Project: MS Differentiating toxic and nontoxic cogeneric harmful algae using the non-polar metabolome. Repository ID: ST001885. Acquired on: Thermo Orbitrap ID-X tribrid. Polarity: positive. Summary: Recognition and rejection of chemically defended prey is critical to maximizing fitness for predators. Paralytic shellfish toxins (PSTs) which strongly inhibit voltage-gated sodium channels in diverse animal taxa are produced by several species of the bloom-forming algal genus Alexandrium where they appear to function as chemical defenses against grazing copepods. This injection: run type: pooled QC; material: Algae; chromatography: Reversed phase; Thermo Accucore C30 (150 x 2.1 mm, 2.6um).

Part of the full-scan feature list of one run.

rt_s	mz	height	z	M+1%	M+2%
580	1018.974	2.8e6	1	74	24
580	939.835	2.0e6	1	68	23
580	978.942	9.3e5	1	71	21
580	992.958	7.2e5	1	67	29
580	913.820	5.6e5	1	55	20
581	1241.021	1.1e6	1	110	56
581	1030.974	7.4e5	1	69	29
582	1403.328	2.5e6	1	116	51
583	986.911	5.6e5	1	71	-
584	996.932	1.7e6	1	67	30
584	1036.927	7.8e5	1	69	27
584	1159.058	5.5e5	1	91	23
584	1377.313	1.6e6	1	103	52
584	1137.997	8.9e5	1	83	32
584	1203.120	8.4e5	1	85	38
584	1217.136	7.0e5	1	84	32
585	1088.958	1.1e6	1	89	31
585	1351.297	7.7e5	1	96	48
585	866.854	1.5e6	1	62	16
585	1334.271	8.3e5	1	101	54
586	1105.011	1.0e6	1	84	-
586	448.327	6.1e5	-	-	-
587	988.927	1.7e6	1	71	16
588	1032.989	3.2e6	1	77	24
588	1047.005	2.3e6	1	76	28
589	936.896	2.6e6	1	62	19
589	967.866	2.1e6	1	70	25
595	1119.020	2.2e6	1	80	37
597	990.942	5.7e5	1	79	27
610	922.786	4.1e6	1	71	-
610	822.755	3.0e6	1	61	-
610	868.739	2.9e6	1	62	-
610	894.755	2.9e6	-	-	-
610	876.802	2.6e6	1	61	27
610	848.771	2.6e6	1	59	-
610	896.770	2.5e6	-	-	-
610	850.786	2.3e6	1	61	-
610	918.755	2.1e6	-	-	-
610	846.755	1.6e6	-	-	-
610	658.541	1.5e6	1	41	-
610	818.724	1.4e6	-	-	-
610	730.541	1.3e6	-	-	-
610	794.724	1.2e6	-	-	-
610	750.559	1.1e6	1	45	12
610	764.574	9.8e5	1	37	14
610	630.510	9.6e5	1	42	-
610	874.786	9.5e5	-	-	-
610	699.596	8.5e5	1	34	-
610	700.628	7.4e5	1	47	-
610	684.557	6.6e5	-	-	-
610	680.525	6.4e5	-	-	-
610	608.525	5.9e5	1	35	-
611	1301.166	7.1e5	1	91	55
689	414.270	9.9e5	-	-	-
701	413.266	3.5e6	-	-	-
703	814.619	2.6e6	1	54	15
703	800.604	2.2e6	-	-	-
703	822.755	9.8e5	1	51	15
703	894.755	9.0e5	1	62	-
703	848.770	7.9e5	1	63	-
703	968.770	7.8e5	1	76	-
703	786.588	7.6e5	1	58	16
703	772.572	7.4e5	1	48	-
703	869.743	5.6e5	-	-	-
703	886.619	5.6e5	1	54	-
703	922.786	1.2e6	1	70	17
703	876.802	9.2e5	1	59	28
703	896.770	7.8e5	1	62	-
703	850.786	7.6e5	1	62	15
703	918.755	5.6e5	1	65	-
704	301.141	2.0e6	-	-	-
704	498.901	1.6e6	1	8	-
704	838.838	1.1e6	1	16	-
704	1042.801	7.0e5	-	-	-
704	393.297	6.9e5	-	-	-
704	1110.788	6.3e5	-	-	-
704	430.914	2.0e6	-	-	-
704	566.889	1.3e6	-	-	-
704	868.739	9.9e5	-	-	-
705	974.813	5.6e5	1	24	9
705	770.851	1.0e6	1	11	4
706	226.952	2.3e6	-	-	-
706	801.607	1.2e6	-	-	-
706	906.826	8.4e5	1	15	-
706	702.864	1.4e6	1	10	-
706	362.926	1.1e6	-	-	-
706	634.876	1.1e6	1	10	-
706	158.964	5.4e5	-	-	-
711	800.604	3.1e6	1	51	15
711	772.572	1.0e6	1	47	13
712	814.619	1.8e6	1	54	14
712	786.588	6.7e5	1	45	14
